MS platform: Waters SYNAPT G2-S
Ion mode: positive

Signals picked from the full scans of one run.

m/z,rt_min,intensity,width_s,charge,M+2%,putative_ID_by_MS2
203.0531,0.77,8.0e4,12,-,-,
118.0870,0.77,1.6e4,20,-,-,
144.1025,0.77,8.1e3,17,1,-,
158.1183,0.84,1.0e4,16,-,-,
135.0035,0.90,3.0e3,12,-,-,
173.0796,0.98,2.2e3,28,-,-,
210.0509,0.98,2.1e3,15,-,-,
188.0710,1.04,6.3e4,12,1,-,
305.1571,1.04,4.8e4,20,1,-,
146.0607,1.04,2.9e4,12,1,-,
120.0815,1.04,2.6e4,16,1,-,
261.1312,1.04,2.4e4,20,-,-,
217.1049,1.04,1.1e4,16,-,-,
144.0812,1.04,1.0e4,12,-,-,
118.0659,1.04,9.3e3,12,-,-,
249.0613,1.04,6.1e3,16,-,-,
232.1548,1.04,4.8e3,12,-,-,
170.0605,1.04,4.1e3,12,-,-,
103.0550,1.04,3.4e3,12,-,-,
201.0736,1.04,3.4e3,20,-,-,
157.0836,1.04,3.3e3,16,-,-,
152.0712,1.04,3.1e3,16,-,-,
227.0794,1.04,3.1e3,16,-,-,
166.0855,1.04,3.0e3,23,-,-,
114.0922,1.04,2.7e3,16,-,-,
349.1832,1.10,7.0e4,20,1,-,
131.9305,1.10,2.7e3,23,-,-,
114.9848,1.23,5.2e3,31,1,-,
174.0344,1.23,2.6e3,33,-,-,
111.9850,1.23,2.2e3,31,-,-,
191.9414,1.31,5.7e3,59,-,-,
223.0943,1.31,3.0e3,21,-,-,
393.2088,1.37,1.3e4,20,1,-,
141.9592,1.37,8.1e3,68,-,-,
209.9644,1.37,3.4e3,49,1,-,
155.0033,1.51,4.2e3,59,1,-,
287.9414,1.51,3.0e3,44,-,-,
120.0814,1.91,9.8e3,15,1,-,
173.0790,1.91,3.9e3,15,-,-,
349.1830,1.97,1.4e4,16,-,-,
113.9643,1.97,1.3e4,311,1,-,
217.1050,2.03,7.7e3,20,-,-,
188.0711,2.11,3.5e4,12,1,-,
146.0608,2.11,1.8e4,12,-,-,
393.2093,2.11,9.3e3,16,1,5,
144.0812,2.11,6.7e3,12,-,-,
118.0659,2.11,6.0e3,12,-,-,
157.0840,2.11,2.6e3,16,-,-,
305.1568,2.17,3.5e4,20,-,-,
197.1288,2.17,3.0e3,16,-,-,
525.2875,2.24,7.2e4,16,-,-,
481.2613,2.24,7.7e3,16,1,-,
350.1869,2.24,6.6e3,20,-,-,
225.1100,2.24,5.7e3,25,1,-,
215.1257,2.24,3.4e3,16,1,-,
327.2011,2.24,3.2e3,16,-,-,
151.0331,2.30,1.8e4,13,-,-,
318.1648,2.38,1.3e4,28,-,-,
223.0943,2.38,2.3e3,15,-,-,
437.2354,2.44,1.2e4,12,-,-,
209.0792,2.57,1.2e4,16,1,-,
239.0889,2.96,4.4e3,15,-,-,
273.1678,3.18,2.4e3,21,-,-,
241.1049,3.43,9.3e3,25,-,-,
151.9228,3.43,2.7e3,252,-,-,
239.0895,3.57,2.4e3,16,-,-,
229.1413,3.57,2.1e3,43,-,-,
218.9285,3.70,2.7e3,249,-,-,
250.9001,3.78,2.2e3,272,-,-,
167.9177,3.84,2.7e3,244,-,-,
185.1151,4.03,4.1e3,28,-,-,
236.9389,4.11,2.4e3,249,-,-,
130.9671,4.17,2.6e3,240,-,-,
241.0679,4.17,2.5e3,16,-,-,
549.1836,4.25,2.2e3,15,1,77,
179.0647,4.30,2.2e5,16,1,3,
211.0947,4.44,1.2e4,16,-,-,
227.0595,4.44,1.2e4,16,1,-,
198.0345,4.44,8.7e3,15,1,-,
283.0501,4.44,8.1e3,15,-,-,
233.0764,4.44,7.6e3,16,-,-,
320.0013,4.44,6.9e3,20,1,-,
139.0075,4.44,4.7e3,15,-,-,
245.0327,4.44,3.5e3,12,-,-,
243.0317,4.44,3.2e3,15,-,-,
155.9875,4.44,3.1e3,12,-,-,
209.0492,4.44,3.1e3,12,-,-,
140.0689,4.44,2.9e3,99,1,-,
242.0241,4.44,2.2e3,15,-,-,
255.1207,4.58,1.1e4,28,-,-,
245.8947,4.63,3.3e3,252,-,-,
137.9881,4.71,8.2e3,275,-,-,
152.0171,5.18,3.2e4,15,1,-,
233.1153,5.18,4.6e3,20,1,-,
250.9335,5.18,2.8e3,15,1,-,
122.5017,5.18,2.3e3,15,-,-,
233.0790,5.37,3.1e3,16,-,-,
208.9441,5.43,3.2e3,245,-,-,
195.9126,5.51,7.9e3,252,-,-,
190.9337,5.51,7.7e3,247,-,-,
268.9106,5.51,7.0e3,280,-,-,
112.9566,5.51,2.5e3,244,-,-,
755.3689,5.56,4.5e3,13,-,-,
755.6200,5.56,4.3e3,16,-,-,
233.0791,5.70,2.9e3,16,-,-,
725.5204,5.84,2.2e3,13,-,-,
715.1952,5.90,2.5e3,23,-,-,
748.3744,6.11,5.6e3,15,-,-,
748.7418,6.11,3.8e3,20,-,-,
269.1356,6.23,1.2e5,16,1,-,
229.1433,6.23,3.5e4,16,1,-,
847.6495,6.23,9.8e3,29,-,-,
849.8279,6.23,9.4e3,21,-,-,
812.8405,6.23,9.0e3,12,-,-,
849.1489,6.23,8.2e3,16,2,-,
813.6602,6.23,7.9e3,20,-,-,
813.4886,6.23,7.3e3,21,-,-,
813.1384,6.23,6.6e3,16,-,-,
171.1016,6.23,6.1e3,24,-,-,
812.9639,6.23,6.0e3,25,-,-,
813.7937,6.23,5.1e3,17,-,-,
814.4033,6.23,5.1e3,29,-,-,
848.2309,6.23,5.0e3,17,3,-,
849.5963,6.23,4.8e3,29,-,-,
846.7799,6.23,4.5e3,21,-,-,
812.3134,6.23,4.5e3,17,-,-,
848.9584,6.23,4.4e3,17,3,-,
847.5029,6.23,4.3e3,12,-,-,
812.5306,6.23,3.7e3,21,-,-,
810.5845,6.23,3.7e3,16,-,-,
815.0090,6.23,3.4e3,21,-,-,
845.9631,6.23,3.4e3,17,-,-,
848.3184,6.23,3.1e3,25,2,-,
847.3663,6.23,3.1e3,29,-,-,
849.1964,6.23,3.1e3,21,-,-,
812.3964,6.23,2.3e3,25,-,-,
810.7649,6.23,2.2e3,33,-,-,
849.7279,6.31,6.2e3,21,-,-,
812.9159,6.31,4.3e3,29,-,-,
849.5365,6.31,2.3e3,29,-,-,
848.5317,6.31,2.3e3,49,-,-,
703.5725,6.37,2.5e3,82,-,-,
828.5481,6.45,4.0e3,33,1,-,
762.5904,6.66,2.8e3,58,-,-,
291.1567,6.80,6.7e3,25,-,-,
213.1463,6.94,8.0e3,17,-,-,
261.1465,6.94,2.4e3,25,-,-,
249.1466,7.00,3.6e3,37,-,-,
273.1456,7.00,2.1e3,25,-,-,
667.4218,7.08,2.2e3,34,-,-,
261.1098,7.14,2.1e4,17,1,-,
477.2831,7.14,4.2e3,17,-,-,
521.3109,7.14,2.7e3,17,-,-,
499.2967,7.14,2.7e3,17,-,-,
787.6646,7.19,2.1e3,75,-,-,
484.2917,7.28,4.7e3,13,-,-,
506.3051,7.28,4.5e3,13,-,-,
572.3445,7.28,3.8e3,20,-,-,
528.3184,7.28,3.4e3,13,2,-,
594.3572,7.28,2.6e3,32,-,-,
277.1412,7.33,2.7e3,29,-,-,
288.2899,7.42,5.4e5,12,1,-,
310.2716,7.42,1.6e4,17,-,-,
623.3779,7.42,3.2e3,42,-,-,
289.1772,7.42,2.4e3,17,-,-,
535.3253,7.47,6.3e3,12,-,-,
513.3122,7.47,5.8e3,12,2,-,
557.3394,7.47,5.6e3,12,2,-,
579.3532,7.47,4.4e3,12,-,-,
469.2855,7.47,4.1e3,12,-,-,
601.3653,7.47,3.3e3,25,-,-,
167.9940,7.56,3.2e4,16,-,-,
244.2638,7.56,2.1e4,17,-,-,
271.1883,7.56,6.4e3,16,-,-,
141.9840,7.56,2.5e3,120,-,-,
286.2740,7.62,2.6e4,16,-,-,
302.2687,7.62,3.3e3,20,-,-,
115.9647,7.62,2.9e3,262,-,-,
542.3335,7.68,4.4e3,12,-,-,
316.3211,7.76,6.8e4,21,1,-,C19H42NO2+
275.1620,7.76,7.6e3,21,-,-,
245.0792,7.76,3.9e3,13,-,-,
469.2866,7.82,6.1e3,12,-,-,
513.3117,7.82,4.5e3,17,-,-,
293.1726,7.82,3.9e3,29,-,-,
100.9574,7.82,3.7e3,155,-,-,
579.3532,7.82,2.4e3,34,-,-,
425.2612,7.90,7.7e3,25,-,-,
630.3856,7.90,6.2e3,13,-,-,
447.2713,7.90,5.9e3,33,3,-,
827.5312,7.90,3.1e3,38,-,-,
520.6433,7.90,2.4e3,25,-,-,
605.8958,7.90,2.1e3,25,-,-,
272.2949,7.96,1.6e4,25,-,-,
542.3332,7.96,1.6e4,12,2,-,
586.3601,7.96,8.8e3,21,2,-,
564.8467,7.96,7.8e3,25,2,-,
139.9885,7.96,5.9e3,167,-,-,
403.2472,7.96,5.5e3,25,-,-,
608.8739,7.96,5.0e3,29,-,-,
561.8692,7.96,2.8e3,22,-,-,
583.8823,7.96,2.1e3,29,-,-,
476.2945,8.04,2.3e4,12,-,-,
498.3074,8.04,2.0e4,24,2,-,
520.3202,8.04,1.5e4,24,2,-,
659.4068,8.04,1.4e4,12,2,-,
681.4184,8.04,9.4e3,29,1,-,
461.9418,8.04,5.3e3,24,3,-,
634.9159,8.04,4.4e3,24,-,-,
703.4331,8.04,4.4e3,26,-,-,
569.6754,8.04,3.7e3,24,-,-,
476.6179,8.04,3.6e3,25,3,-,
725.4440,8.04,3.5e3,29,-,-,
584.3496,8.04,2.9e3,24,-,-,
593.3665,8.10,3.5e4,24,2,-,
615.3804,8.10,2.4e4,21,2,-,
432.2693,8.10,2.0e4,26,-,-,
637.3924,8.10,1.9e4,17,2,-,
510.6384,8.10,9.1e3,35,3,-,
525.3138,8.10,7.3e3,38,3,-,
612.9027,8.10,6.8e3,21,2,-,
582.3748,8.10,5.0e3,26,-,-,
539.9922,8.10,4.5e3,16,3,-,
554.6642,8.10,4.3e3,42,-,-,
591.3908,8.10,3.9e3,26,-,-,
604.3900,8.10,3.3e3,21,-,-,
645.3832,8.10,2.9e3,24,-,-,
549.3414,8.16,4.9e4,24,2,-,
527.3289,8.16,4.9e4,12,2,-,
571.3547,8.16,3.5e4,16,2,-,
688.4280,8.16,2.2e4,12,2,-,
710.4421,8.16,1.7e4,24,2,-,
466.6147,8.16,1.3e4,21,3,-,
481.2904,8.16,1.2e4,21,-,-,
732.4544,8.16,9.6e3,24,2,-,
495.9657,8.16,8.5e3,17,3,-,
579.3423,8.16,7.6e3,17,-,-,
754.4664,8.16,6.3e3,21,2,-,
674.4112,8.16,3.4e3,29,-,-,
696.9191,8.16,3.3e3,21,-,-,
792.5637,8.16,2.4e3,17,-,-,
622.3892,8.24,6.4e4,14,2,-,
483.3031,8.24,5.0e4,14,-,-,
644.4018,8.24,4.9e4,14,2,-,
505.3150,8.24,4.8e4,26,-,-,
666.4148,8.24,3.0e4,26,2,-,
529.9880,8.24,1.6e4,21,3,-,
761.4690,8.24,1.2e4,47,1,-,
544.6609,8.24,1.2e4,37,3,-,
641.9238,8.24,1.2e4,14,-,-,
451.9399,8.24,9.5e3,21,-,-,
663.9366,8.24,8.8e3,26,-,-,
535.3158,8.24,8.4e3,12,-,-,
559.3360,8.24,8.4e3,33,3,-,
518.3270,8.24,7.7e3,22,-,-,
805.5011,8.24,6.5e3,35,-,-,
574.0110,8.24,5.5e3,42,-,-,
677.4361,8.24,4.2e3,21,-,-,
578.3625,8.30,8.1e4,12,2,-,
600.3759,8.30,7.1e4,17,2,-,
717.4481,8.30,2.9e4,17,2,-,
259.1678,8.30,2.9e4,17,-,-,
739.4612,8.30,2.2e4,21,2,-,
485.9624,8.30,1.9e4,21,3,-,
500.6374,8.30,1.9e4,21,3,-,
608.3660,8.30,1.8e4,26,1,-,
515.3131,8.30,1.6e4,17,3,-,
597.8972,8.30,1.5e4,25,-,-,
578.6842,8.30,1.4e4,39,3,-,
593.6963,8.30,1.0e4,17,-,-,
783.4865,8.30,8.9e3,25,2,-,
491.2894,8.30,8.5e3,14,-,-,
608.0332,8.30,6.7e3,33,-,-,
737.4839,8.30,5.3e3,25,-,-,
623.0490,8.30,5.2e3,46,-,-,
584.0125,8.30,3.5e3,29,-,-,
608.7054,8.30,3.5e3,17,-,-,
534.3364,8.39,9.3e4,14,2,-,
556.3494,8.39,7.8e4,22,2,-,
673.4222,8.39,6.7e4,14,2,-,
695.4354,8.39,4.3e4,22,2,-,
564.3422,8.39,2.5e4,30,-,-,
670.9442,8.39,1.8e4,14,-,-,
471.2867,8.39,1.8e4,21,3,-,
549.6694,8.39,1.7e4,14,-,-,
564.0108,8.39,1.4e4,21,-,-,
812.5052,8.39,1.1e4,47,-,-,
627.3838,8.39,9.7e3,30,-,-,
684.4419,8.39,6.9e3,30,-,-,
642.0590,8.39,6.2e3,42,3,-,
564.6789,8.39,5.9e3,21,-,-,
703.9291,8.39,5.0e3,38,-,-,
565.3384,8.39,4.4e3,12,-,-,
656.7337,8.39,3.9e3,21,3,-,
554.9983,8.39,3.7e3,38,-,-,
671.4143,8.39,3.2e3,26,-,-,
629.3964,8.45,1.0e5,17,2,-,
494.3238,8.45,9.6e4,17,-,-,
651.4090,8.45,7.7e4,21,2,-,
490.3101,8.45,6.5e4,12,-,-,
746.4691,8.45,3.3e4,12,2,-,
768.4835,8.45,2.6e4,21,2,-,
519.9848,8.45,2.6e4,26,-,-,
626.9183,8.45,2.5e4,12,-,-,
534.6597,8.45,2.2e4,17,3,-,
648.9309,8.45,2.1e4,26,-,-,
505.6434,8.45,2.1e4,12,-,-,
790.4944,8.45,1.6e4,35,2,-,
598.0325,8.45,1.5e4,17,3,-,
612.7080,8.45,1.2e4,30,3,-,
766.0034,8.45,6.8e3,22,-,-,
638.3844,8.45,6.5e3,17,1,-,
635.4009,8.45,5.5e3,43,-,-,
252.1634,8.45,3.0e3,33,-,-,
727.4421,8.45,2.9e3,30,-,-,
303.1962,8.45,2.9e3,39,-,-,
569.3422,8.53,3.0e5,16,-,-,
585.3698,8.53,1.2e5,13,2,-,
607.3831,8.53,8.5e4,16,-,-,
702.4429,8.53,7.0e4,13,2,-,
468.2971,8.53,5.1e4,13,-,-,
724.4565,8.53,5.0e4,21,2,-,
582.8914,8.53,2.9e4,25,-,-,
699.9633,8.53,2.3e4,18,-,-,
554.0067,8.53,2.2e4,25,3,-,
490.6335,8.53,2.2e4,25,-,-,
568.6819,8.53,2.0e4,21,3,-,
721.9780,8.53,1.8e4,13,2,-,
550.3305,8.53,1.7e4,21,-,-,
583.3571,8.53,1.4e4,30,3,-,
841.5270,8.53,1.3e4,35,1,37,
691.4518,8.53,1.3e4,21,-,-,
646.7296,8.53,7.8e3,25,3,-,
594.3579,8.53,6.5e3,16,-,-,
661.4071,8.53,5.8e3,51,3,-,
741.4602,8.53,4.8e3,65,-,-,
189.1487,8.53,3.8e3,53,-,-,
829.5114,8.53,3.6e3,39,-,-,
676.4154,8.53,2.9e3,34,-,-,
771.4683,8.53,2.3e3,51,-,-,
563.3569,8.60,8.6e4,21,-,-,
680.4297,8.60,7.3e4,26,1,-,
775.4899,8.60,3.1e4,13,2,-,
655.9386,8.60,2.8e4,16,2,-,
797.5023,8.60,2.6e4,13,2,-,
677.9512,8.60,2.3e4,26,-,-,
539.3312,8.60,1.8e4,26,-,-,
647.4263,8.60,1.5e4,13,-,-,
523.3449,8.60,1.4e4,16,-,-,
617.3795,8.60,1.0e4,34,-,-,
632.0558,8.60,8.9e3,25,3,-,
145.1227,8.60,5.7e3,60,-,-,
618.0474,8.60,5.6e3,21,-,-,
785.4850,8.60,4.2e3,30,-,-,
805.9961,8.60,4.0e3,25,-,-,
636.4039,8.66,1.3e5,21,1,-,
658.4166,8.66,8.5e4,13,2,-,
541.3441,8.66,8.4e4,16,2,-,
753.4766,8.66,4.7e4,21,2,-,
509.9809,8.66,3.3e4,25,-,-,
573.3543,8.66,2.5e4,13,3,-,
588.0294,8.66,2.5e4,25,3,-,
524.6559,8.66,2.2e4,16,3,-,
666.4071,8.66,2.2e4,13,-,-,
644.3908,8.66,2.2e4,25,-,-,
625.4121,8.66,1.9e4,13,-,-,
750.9982,8.66,1.7e4,13,-,-,
602.7045,8.66,1.6e4,16,3,-,
623.3802,8.66,9.4e3,16,-,-,
651.7373,8.66,9.1e3,25,-,-,
666.0793,8.66,6.7e3,25,-,-,
664.4250,8.66,6.6e3,25,-,-,
191.1281,8.66,4.4e3,78,-,-,
281.1843,8.66,3.6e3,44,-,-,
131.1071,8.66,3.2e3,73,-,-,
310.2049,8.66,3.0e3,25,-,-,
592.3779,8.74,1.3e5,14,2,-,
614.3909,8.74,1.1e5,18,2,-,
709.4506,8.74,7.7e4,21,2,-,
731.4634,8.74,5.3e4,18,2,-,
589.9003,8.74,3.0e4,14,-,-,
706.9715,8.74,2.7e4,26,2,-,
728.9851,8.74,1.8e4,18,-,-,
581.3851,8.74,1.6e4,18,-,-,
826.5237,8.74,1.5e4,14,-,-,
600.8670,8.74,1.3e4,21,-,-,
620.3986,8.74,9.4e3,30,-,-,
696.4272,8.74,8.5e3,14,1,-,
571.7019,8.74,6.8e3,25,-,-,
203.1644,8.74,5.4e3,51,-,-,
635.0741,8.74,4.5e3,25,-,-,
288.1915,8.74,3.4e3,34,-,-,
205.1437,8.74,2.5e3,69,-,-,
235.1538,8.74,2.4e3,44,-,-,
665.4244,8.80,1.2e5,21,2,-,
687.4382,8.80,8.9e4,14,-,-,
548.3522,8.80,7.7e4,13,-,-,
760.4844,8.80,4.2e4,13,2,-,
782.4981,8.80,3.8e4,25,1,-,
662.9463,8.80,3.5e4,25,-,-,
